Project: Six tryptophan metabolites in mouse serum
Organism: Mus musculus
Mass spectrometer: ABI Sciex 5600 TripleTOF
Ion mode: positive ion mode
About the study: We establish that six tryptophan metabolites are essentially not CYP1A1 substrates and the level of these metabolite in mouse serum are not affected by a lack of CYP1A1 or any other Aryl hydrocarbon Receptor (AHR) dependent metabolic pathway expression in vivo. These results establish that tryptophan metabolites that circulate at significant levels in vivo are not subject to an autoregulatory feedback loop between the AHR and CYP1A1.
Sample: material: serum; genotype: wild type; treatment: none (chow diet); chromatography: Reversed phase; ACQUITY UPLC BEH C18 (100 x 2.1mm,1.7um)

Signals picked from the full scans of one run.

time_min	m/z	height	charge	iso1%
0.91	110.0080	4.6e3	-	-
0.99	226.9512	2.8e4	-	-
1.04	80.9473	2.6e3	-	-
1.08	203.0522	2.7e5	1	10
1.08	383.1158	7.8e4	1	17
1.08	261.0100	3.7e3	-	-
1.08	140.0673	3.5e3	-	-
1.08	318.9688	2.8e3	-	-
1.08	191.0402	2.4e3	-	-
1.12	61.0391	4.9e3	-	-
1.12	449.0763	3.9e3	-	-
1.12	427.0945	3.6e3	-	-
1.17	144.1014	1.5e4	-	-
1.25	160.1329	4.8e4	-	-
1.34	217.0681	4.2e4	-	-
1.34	118.0857	3.2e4	1	6
1.38	204.1228	2.1e5	1	11
1.38	613.1589	5.2e4	-	-
1.38	79.0205	3.3e4	-	-
1.38	130.0855	4.8e3	-	-
1.38	556.1379	4.6e3	-	-
1.38	484.1168	3.1e3	-	-
1.43	182.0808	3.1e4	-	-
1.43	215.0160	1.9e4	1	8
1.47	130.0491	5.7e3	-	-
1.60	335.9771	5.1e3	-	-
1.60	437.9731	3.6e3	-	-
1.60	123.0543	3.0e3	1	7
1.64	307.0836	7.2e4	-	-
1.64	307.5845	5.9e4	-	-
1.64	613.1590	5.4e4	1	31
1.64	635.1397	9.9e3	-	-
1.64	202.1800	6.4e3	-	-
1.64	484.1161	4.3e3	-	-
1.64	308.5839	2.5e3	-	-
1.69	182.0810	7.1e4	1	10
1.69	165.0542	2.9e4	1	10
1.69	136.0751	2.1e4	-	-
1.69	267.0587	7.9e3	-	-
1.69	229.1545	4.1e3	-	-
1.69	147.0436	3.9e3	-	-
1.69	130.0495	3.6e3	-	-
1.69	119.0485	2.7e3	-	-
1.69	344.1337	2.6e3	-	-
1.73	333.0864	6.0e4	1	16
1.73	248.1490	8.2e3	1	13
1.73	355.0689	6.6e3	1	15
1.77	407.9984	9.0e3	-	-
1.77	101.0227	2.9e3	-	-
1.82	290.9794	3.2e3	-	-
1.99	268.1041	3.7e3	-	-
2.12	386.1129	4.7e3	1	25
2.12	262.0135	3.2e3	-	-
2.12	366.0610	2.8e3	-	-
2.12	263.0204	2.4e3	-	-
2.16	86.0961	1.2e4	1	7
2.20	291.0706	6.0e3	1	14
2.20	559.1513	3.8e3	1	24
2.20	137.0454	2.7e3	1	10
2.29	132.1016	3.1e4	1	8
2.33	155.0815	3.9e3	-	-
2.33	128.0702	2.9e3	-	-
2.46	160.0756	2.4e4	1	12
2.46	177.1019	2.5e3	1	16
2.72	218.1388	2.6e4	1	12
2.72	339.1756	8.1e3	-	-
2.72	384.1768	3.5e3	-	-
2.76	294.1552	1.3e4	1	14
2.76	276.1446	6.5e3	1	15
2.85	173.0790	2.9e3	-	-
2.89	245.1496	6.0e3	-	-
2.89	367.1498	3.1e3	1	24
2.94	243.0841	2.3e3	-	-
2.98	311.1245	1.2e4	-	-
3.02	149.0596	2.4e3	-	-
3.07	166.0858	8.4e4	1	14
3.07	120.0801	7.1e4	1	14
3.07	240.1023	3.0e3	-	-
3.07	188.0682	2.4e3	1	12
3.24	297.1451	4.2e3	1	16
3.33	87.0803	4.9e3	-	-
3.37	334.1333	8.2e3	-	-
3.41	225.0734	5.3e3	1	13
3.46	130.0859	2.6e3	-	-
3.50	217.1045	7.7e3	-	-
3.63	232.1538	3.3e4	-	-
3.76	188.0703	2.1e5	1	18
3.76	205.0972	1.8e5	1	13
3.76	146.0598	7.6e3	-	-
3.76	227.0791	4.8e3	-	-
4.15	239.0893	3.9e3	-	-
4.28	195.0805	9.9e3	-	-
4.32	261.1438	2.3e4	-	-
4.36	169.0852	1.4e4	1	10
4.36	228.0918	1.0e4	-	-
4.36	187.0956	4.5e3	-	-
4.49	173.0803	3.3e3	1	11
4.58	295.1282	1.4e4	-	-
4.71	305.1567	8.8e3	-	-
4.88	246.1702	6.1e3	1	12
4.92	180.0655	6.2e3	-	-
4.92	275.1469	6.0e3	-	-
4.97	253.1045	2.9e3	-	-
5.05	211.0938	3.0e3	-	-
5.10	257.0994	9.2e3	-	-
5.10	217.1071	6.6e3	-	-
5.10	257.9805	3.0e3	1	5
5.23	255.0879	8.3e3	-	-
5.23	144.1015	2.7e3	-	-
5.27	209.0783	1.1e4	1	11
5.40	227.0881	2.8e4	-	-
5.40	187.0959	1.6e4	1	9
5.44	319.1728	6.1e3	-	-
5.48	241.1049	3.4e3	-	-
5.48	431.0974	3.1e3	-	-
5.57	227.0888	1.4e4	-	-
5.57	321.1654	1.1e4	1	19
5.57	187.0962	6.8e3	-	-
5.57	393.2092	4.2e3	-	-
5.66	123.0798	6.7e3	-	-
5.66	497.1321	4.4e3	-	-
5.66	169.0854	4.3e3	-	-
5.66	141.0903	3.4e3	-	-
5.66	151.0748	2.9e3	-	-
5.70	209.0778	3.4e4	-	-
5.70	271.1151	8.8e3	-	-
5.70	231.1224	6.2e3	-	-
5.79	289.1619	4.9e3	1	15
5.83	285.1307	5.0e4	1	14
5.83	227.1273	2.0e4	1	11
5.83	245.1387	8.6e3	1	12
5.83	316.0605	3.5e3	-	-
5.83	308.2067	2.4e3	-	-
5.87	363.1990	3.9e3	-	-
5.92	547.9143	2.1e5	3	60
5.92	555.2422	1.0e4	-	-
5.96	821.3690	3.9e5	2	73
5.96	820.8675	2.2e5	-	-
5.96	547.5809	5.9e4	-	-
5.96	565.5530	1.4e4	3	60
5.96	842.8494	4.4e3	-	-
6.00	225.1095	2.5e3	-	-
6.13	841.3767	2.6e3	1	11
6.17	197.0784	6.9e3	-	-
6.17	157.0853	4.2e3	-	-
6.22	333.1884	5.4e3	1	14
6.26	407.2249	4.3e3	-	-
6.26	255.1197	4.2e3	-	-
6.26	394.1607	2.4e3	-	-
6.43	241.1044	3.8e4	-	-
6.43	201.1119	2.3e4	1	18
6.48	260.1855	1.2e4	-	-
6.56	255.1201	5.0e3	-	-
6.61	377.2141	5.4e3	1	16
6.69	285.1306	4.2e3	-	-
6.78	241.1042	7.4e4	1	11
6.78	313.0601	4.1e3	-	-
6.87	285.1306	4.5e3	-	-
6.95	299.1467	8.4e3	1	12
6.95	223.0939	5.8e3	-	-
6.95	421.2402	4.0e3	1	22
6.95	259.1541	3.0e3	-	-
7.04	347.2032	2.4e3	1	17
7.12	441.1150	5.8e3	-	-
7.12	267.1200	3.0e3	1	15
7.21	465.2666	3.4e3	1	24
7.34	391.2300	2.5e3	1	19
7.38	125.0951	3.0e4	-	-
7.38	153.0902	5.8e3	-	-
7.38	135.0798	3.1e3	-	-
7.43	171.1007	4.7e4	-	-
7.43	211.0932	4.5e4	-	-
7.47	283.0497	2.6e3	-	-
7.51	313.1619	4.0e4	-	-
7.51	311.1459	8.1e3	-	-
7.51	195.0987	5.3e3	-	-
7.51	271.1531	5.0e3	-	-
7.51	509.2915	2.7e3	-	-
7.60	255.1199	1.2e5	1	11
7.60	215.1273	4.8e4	1	13
7.60	233.1378	1.9e4	-	-
7.60	518.1804	1.4e4	1	49
7.60	509.2322	1.3e4	-	-
7.60	327.0760	4.8e3	-	-
7.60	435.2548	2.9e3	1	45
7.60	277.1015	2.8e3	-	-
7.60	269.1357	2.6e3	-	-
7.60	278.1962	2.6e3	-	-
7.73	313.1615	5.1e4	1	19
7.73	977.2379	2.8e4	2	82
7.73	273.1691	2.6e4	-	-
7.73	977.9886	1.3e4	-	-
7.73	982.9822	1.1e4	-	-
7.73	983.2349	8.4e3	-	-
7.73	982.4827	5.3e3	-	-
7.73	255.1578	5.2e3	-	-
7.73	344.0909	3.7e3	-	-
7.81	195.0987	4.9e3	-	-
7.94	299.1462	5.1e3	1	17
8.20	237.1094	4.7e3	-	-
8.20	267.1202	4.1e3	1	14
8.20	195.0989	2.5e3	-	-
8.25	615.3373	3.4e3	-	-
8.33	54.0083	6.9e3	-	-
8.46	139.1112	4.0e3	-	-
8.59	247.1540	3.3e4	1	14
8.59	185.1167	4.0e3	-	-
8.63	269.1357	2.4e5	-	-
8.63	229.1430	2.3e5	1	19
8.63	270.1398	8.6e4	1	5
8.63	546.2118	3.8e4	1	45
8.63	537.2639	2.5e4	-	-
8.63	531.2468	1.1e4	1	28
8.63	171.1013	1.1e4	1	12
8.63	515.2800	9.2e3	1	29
8.63	549.2198	8.9e3	-	-
8.63	125.0955	5.2e3	1	10
8.63	551.2166	4.2e3	-	-
8.63	292.2118	2.9e3	1	24
8.76	300.0654	5.2e3	1	33
8.76	291.1182	2.6e3	1	17
9.15	341.1933	6.3e3	-	-
9.20	281.1359	3.3e3	-	-
9.33	480.2775	2.8e5	1	32
9.33	498.2879	1.2e5	1	27
9.33	538.2803	7.1e4	1	27
9.33	462.2667	3.7e4	1	35
9.33	554.2467	4.1e3	2	34
9.33	561.3557	3.3e3	1	29
9.33	811.3898	2.8e3	2	124
9.33	570.2147	2.7e3	-	-
9.33	486.6372	2.7e3	-	-
9.33	827.3570	2.6e3	1	49
9.37	516.2984	1.1e5	1	29
9.37	533.3248	9.5e3	1	32
9.37	542.7542	7.7e3	2	81
9.37	784.9348	6.4e3	2	85
9.37	800.3996	6.1e3	2	126
9.37	795.9259	4.5e3	2	59
9.37	773.9441	4.5e3	2	112
9.37	295.1512	2.7e3	-	-
9.41	369.1888	2.5e3	-	-
9.46	427.1943	3.7e3	-	-
9.46	569.2102	3.7e3	-	-
9.50	560.2613	5.0e3	-	-
9.50	341.1931	4.1e3	-	-
9.54	223.0940	1.2e4	-	-
9.54	369.1517	8.1e3	-	-
9.58	283.1517	1.7e5	1	12
9.58	243.1594	5.1e4	1	12
9.58	306.2277	4.7e3	-	-
9.58	829.3703	4.1e3	1	58
9.58	543.3102	2.8e3	-	-
9.58	798.4412	2.4e3	-	-
9.71	327.1779	5.7e4	1	16
9.71	287.1853	2.3e4	1	14
9.71	514.2834	1.5e4	1	32
9.71	350.2541	3.0e3	-	-
9.76	239.1254	1.2e4	-	-
9.89	225.1096	1.1e4	-	-
9.89	464.2824	6.5e3	1	32
9.89	185.1170	5.0e3	1	14
9.89	522.2854	2.5e3	-	-
9.97	496.2725	8.0e4	-	-
9.97	497.2760	6.1e4	1	50
9.97	536.2649	1.4e4	1	33
9.97	213.1098	6.4e3	-	-
9.97	558.2466	2.6e3	1	29
10.02	478.2615	3.5e3	1	33
10.10	972.1429	2.6e3	3	128
10.15	930.2688	1.4e4	-	-
10.15	930.1679	1.3e4	-	-
10.15	930.3694	1.2e4	-	-
10.15	930.4688	1.0e4	-	-
10.15	845.7898	7.5e3	-	-
10.15	845.8815	7.2e3	-	-
10.15	845.9708	6.9e3	-	-
10.15	930.6688	6.4e3	-	-
10.15	930.0676	6.1e3	2	128
10.15	846.0633	5.1e3	-	-
10.15	845.6067	4.9e3	-	-
10.15	845.6982	4.8e3	-	-
10.15	383.1678	4.5e3	-	-
10.15	929.9668	4.1e3	-	-
10.15	930.7692	3.6e3	-	-
10.15	846.1525	3.5e3	-	-
10.15	845.5162	3.2e3	-	-
10.15	981.7969	2.7e3	-	-
10.15	981.6953	2.6e3	-	-
10.19	327.1775	3.3e3	-	-
10.23	295.1516	3.5e3	-	-
10.45	970.2531	3.0e4	1	9
10.45	970.3636	2.7e4	-	-
10.45	970.5862	2.3e4	1	3
10.45	970.6984	1.8e4	-	-
10.45	970.9200	1.2e4	1	5
10.45	970.1416	1.1e4	3	234
10.45	873.5293	8.1e3	-	-
10.45	873.4299	7.7e3	-	-
10.45	971.0323	7.5e3	1	13
10.45	873.6291	7.5e3	-	-
10.45	873.7302	5.9e3	-	-
10.45	972.8077	5.7e3	1	10
10.45	973.1409	4.8e3	-	-
10.45	972.6969	4.6e3	3	106
10.45	873.3306	3.6e3	2	121
10.45	969.9185	3.6e3	-	-
10.45	873.2283	3.2e3	1	19
10.45	875.6280	2.9e3	-	-
10.45	873.9304	2.8e3	-	-
10.45	875.7281	2.3e3	-	-
10.49	383.1675	7.5e3	1	15
10.49	970.0315	7.1e3	-	-
10.53	427.1941	1.3e4	-	-
10.53	387.2013	2.6e3	-	-
10.62	968.4740	1.8e4	-	-
10.62	968.5850	1.4e4	-	-
10.62	968.8065	1.2e4	-	-
10.62	968.9186	9.3e3	-	-
10.62	968.3610	5.4e3	3	252
10.62	968.2512	4.5e3	-	-
10.62	969.1407	3.7e3	-	-
10.62	871.7258	3.6e3	-	-
10.62	871.6264	3.1e3	-	-
10.62	968.1405	2.5e3	-	-
10.66	257.1746	6.8e4	1	13
10.66	275.1852	6.4e4	1	13
10.66	171.1011	2.6e3	-	-
10.71	297.1674	1.2e5	1	20
10.71	320.2433	2.9e3	1	21
10.75	500.3015	5.4e3	-	-
10.75	483.2976	3.7e3	-	-
10.79	464.2798	3.1e4	1	25
10.79	522.2855	5.6e3	1	38
10.79	341.1933	2.6e3	1	16
10.88	383.2044	2.4e3	-	-
10.92	441.2086	1.4e4	1	23
10.92	982.0288	2.4e3	-	-
10.97	498.2878	1.3e5	1	32
10.97	462.2666	1.0e5	1	31
10.97	480.2773	1.0e5	1	29
10.97	516.2982	9.4e4	1	30
10.97	533.3246	1.3e4	1	35
10.97	554.2456	4.3e3	-	-
10.97	561.3550	3.5e3	1	45
11.01	538.2801	5.1e4	1	30
11.01	569.2094	6.6e3	1	44
11.01	800.4000	2.7e3	2	126
11.01	465.2758	2.7e3	-	-
11.01	795.9260	2.4e3	2	95
11.05	373.2728	1.3e4	1	25
11.05	355.2626	5.0e3	1	36
11.05	420.2578	4.0e3	1	28
11.05	542.7541	3.7e3	2	71
11.05	392.2282	3.7e3	1	40
11.10	397.1827	2.0e4	1	20
11.10	784.9326	2.5e3	2	87
11.14	560.2616	8.3e3	-	-
11.14	467.1513	6.8e3	-	-
11.14	283.1513	4.0e3	-	-
11.14	409.1833	2.4e3	-	-
11.18	430.2939	4.4e3	-	-
11.18	375.2011	4.2e3	-	-
11.18	448.3042	2.9e3	-	-
11.22	239.1253	3.8e3	-	-
11.22	469.2391	2.4e3	-	-
11.35	311.1462	4.6e3	-	-
11.48	391.2842	2.2e4	1	22
11.48	373.2734	1.5e4	1	27
11.48	431.2767	1.3e4	-	-
11.48	441.2089	8.3e3	1	22
11.48	355.2627	4.9e3	-	-
11.53	397.1833	2.3e4	-	-
11.53	257.1733	3.1e3	-	-
11.53	339.1778	2.8e3	-	-
11.66	228.1955	1.7e4	1	14
11.66	250.1777	1.6e4	1	14
11.70	411.1991	1.9e4	1	20
11.70	355.2090	1.2e4	1	17
11.70	389.2172	4.7e3	-	-
11.70	315.2165	4.3e3	1	19
11.70	301.2027	2.5e3	-	-
11.70	371.2070	2.5e3	-	-
11.74	311.1833	7.4e4	1	20
11.74	271.1906	2.2e4	-	-
11.74	289.2010	1.6e4	-	-
11.74	229.1434	1.4e4	-	-
11.74	251.1255	3.8e3	-	-
11.87	54.0084	6.1e3	-	-
11.92	311.1831	1.2e4	-	-
11.92	271.1903	4.7e3	-	-
11.96	483.2567	2.3e4	1	24
11.96	443.2640	8.9e3	-	-
11.96	461.2747	5.1e3	-	-
12.00	411.1994	1.3e5	-	-
12.00	389.2175	4.9e4	-	-
12.00	257.1749	9.7e3	-	-
12.00	455.2254	7.1e3	1	21
12.04	429.2609	2.4e3	-	-
12.09	512.3340	4.0e3	1	27
